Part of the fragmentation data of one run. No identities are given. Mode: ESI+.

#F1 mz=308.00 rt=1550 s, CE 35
174.97 <9>, 180.08 <3>, 202.00 <31>, 208.09 <7>, 209.10 <10>,
244.06 <89>, 245.06 <12>, 265.96 <54>, 280.02 <100>

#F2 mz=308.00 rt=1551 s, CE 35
175.08 <8>, 180.14 <4>, 202.07 <29>, 208.07 <8>, 209.09 <9>,
237.95 <4>, 244.04 <90>, 245.12 <12>, 265.95 <53>, 280.01 <100>

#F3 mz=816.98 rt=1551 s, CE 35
242.14 <6>, 244.11 <4>, 343.96 <8>, 345.89 <19>, 347.95 <7>,
437.99 <29>, 439.17 <14>, 439.97 <100>, 441.02 <19>, 442.06 <42>,
455.51 <5>, 457.48 <15>, 459.52 <6>, 533.97 <15>, 536.02 <7>,
619.18 <5>, 686.71 <4>, 742.51 <4>

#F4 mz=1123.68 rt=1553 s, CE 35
994.59 <7>, 1037.67 <4>, 1065.63 <100>, 1095.66 <4>, 1105.66 <24>

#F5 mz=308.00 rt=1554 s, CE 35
175.08 <8>, 180.03 <3>, 202.01 <29>, 208.08 <8>, 209.10 <9>,
238.01 <3>, 244.02 <87>, 245.06 <12>, 265.94 <54>, 279.99 <100>

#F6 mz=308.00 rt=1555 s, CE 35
175.04 <8>, 180.15 <3>, 201.96 <29>, 208.07 <7>, 209.11 <9>,
244.06 <87>, 245.13 <12>, 265.99 <55>, 279.99 <100>

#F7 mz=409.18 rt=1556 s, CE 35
185.07 <100>, 201.08 <8>, 203.18 <30>, 231.12 <3>, 247.13 <62>,
273.29 <5>, 289.16 <7>, 319.32 <10>, 349.25 <11>, 365.04 <6>,
391.08 <9>

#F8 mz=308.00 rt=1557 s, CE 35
175.01 <8>, 180.11 <3>, 202.04 <29>, 208.09 <8>, 209.19 <9>,
244.09 <89>, 245.14 <12>, 265.98 <55>, 280.02 <100>

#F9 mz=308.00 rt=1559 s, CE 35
174.99 <9>, 180.12 <4>, 201.98 <29>, 208.09 <9>, 209.12 <9>,
244.09 <91>, 245.16 <13>, 265.96 <52>, 280.01 <100>

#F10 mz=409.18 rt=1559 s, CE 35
185.14 <100>, 203.16 <4>, 247.14 <51>, 365.19 <4>

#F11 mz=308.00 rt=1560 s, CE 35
175.00 <8>, 180.17 <4>, 201.99 <29>, 208.08 <7>, 209.10 <10>,
244.07 <88>, 245.06 <13>, 265.96 <53>, 280.00 <100>

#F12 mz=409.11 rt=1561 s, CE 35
185.13 <100>, 247.01 <45>, 365.18 <6>

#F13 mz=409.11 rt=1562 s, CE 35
185.10 <100>, 247.12 <46>, 365.25 <5>

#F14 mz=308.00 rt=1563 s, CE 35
175.05 <8>, 180.14 <3>, 201.99 <29>, 208.08 <8>, 209.15 <9>,
237.97 <3>, 244.07 <92>, 245.06 <12>, 265.94 <49>, 279.99 <100>

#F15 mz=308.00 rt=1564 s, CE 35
174.97 <10>, 202.00 <29>, 208.06 <7>, 209.17 <10>, 238.04 <3>,
244.06 <89>, 245.13 <12>, 265.95 <49>, 280.03 <100>

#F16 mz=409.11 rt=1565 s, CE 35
185.04 <100>, 247.10 <43>, 365.20 <5>

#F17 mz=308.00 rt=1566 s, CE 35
174.97 <9>, 180.06 <3>, 201.96 <28>, 208.09 <7>, 209.16 <9>,
244.06 <83>, 245.06 <11>, 265.97 <48>, 280.03 <100>

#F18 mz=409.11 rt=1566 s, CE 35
185.14 <100>, 247.04 <45>, 365.10 <4>

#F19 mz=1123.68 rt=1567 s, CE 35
994.64 <7>, 1037.60 <4>, 1065.64 <100>, 1066.72 <3>, 1095.71 <4>,
1105.64 <25>

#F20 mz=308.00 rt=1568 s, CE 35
174.98 <9>, 180.17 <3>, 202.03 <28>, 208.11 <8>, 209.18 <9>,
244.03 <88>, 245.03 <13>, 265.95 <53>, 279.98 <100>

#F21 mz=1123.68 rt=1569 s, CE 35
994.57 <7>, 1037.65 <4>, 1065.65 <100>, 1066.59 <3>, 1095.62 <4>,
1105.68 <25>

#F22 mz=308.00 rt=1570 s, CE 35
175.01 <9>, 180.12 <3>, 201.98 <28>, 208.10 <8>, 209.13 <10>,
238.04 <3>, 244.09 <89>, 245.16 <12>, 265.95 <55>, 280.02 <100>

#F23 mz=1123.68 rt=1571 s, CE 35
994.57 <7>, 1037.67 <4>, 1065.61 <100>, 1066.64 <3>, 1095.68 <3>,
1105.66 <24>

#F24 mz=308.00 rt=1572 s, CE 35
175.03 <8>, 180.18 <3>, 202.04 <29>, 208.03 <8>, 209.11 <9>,
244.03 <92>, 245.12 <13>, 266.00 <56>, 280.00 <100>

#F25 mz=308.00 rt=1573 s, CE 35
174.97 <9>, 202.05 <31>, 208.09 <7>, 209.10 <11>, 244.04 <93>,
245.04 <13>, 265.95 <55>, 279.97 <100>

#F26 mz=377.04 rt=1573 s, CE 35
307.99 <31>, 308.99 <100>

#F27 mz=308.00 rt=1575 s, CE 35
175.08 <9>, 180.16 <3>, 202.01 <29>, 208.11 <7>, 209.17 <9>,
244.07 <89>, 245.04 <11>, 265.95 <51>, 280.00 <100>

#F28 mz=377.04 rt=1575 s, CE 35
308.00 <28>, 309.00 <100>

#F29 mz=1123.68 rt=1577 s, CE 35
994.60 <7>, 1037.65 <4>, 1065.64 <100>, 1066.60 <3>, 1095.64 <4>,
1105.67 <24>

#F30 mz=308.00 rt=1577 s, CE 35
174.97 <9>, 180.09 <4>, 201.99 <28>, 208.13 <9>, 209.11 <9>,
238.08 <4>, 244.08 <89>, 245.05 <13>, 265.95 <55>, 280.00 <100>

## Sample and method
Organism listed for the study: Hevea brasiliensis
Instrument: LTQ-FT (Thermo Fisher Scientific)
Sample: tissue: leaf; isolate: KDRI2022_MSR1_SSP002; organism: Hevea brasiliensis
Dataset: Hevea brasiliensis leaf metabolite analysis
Repository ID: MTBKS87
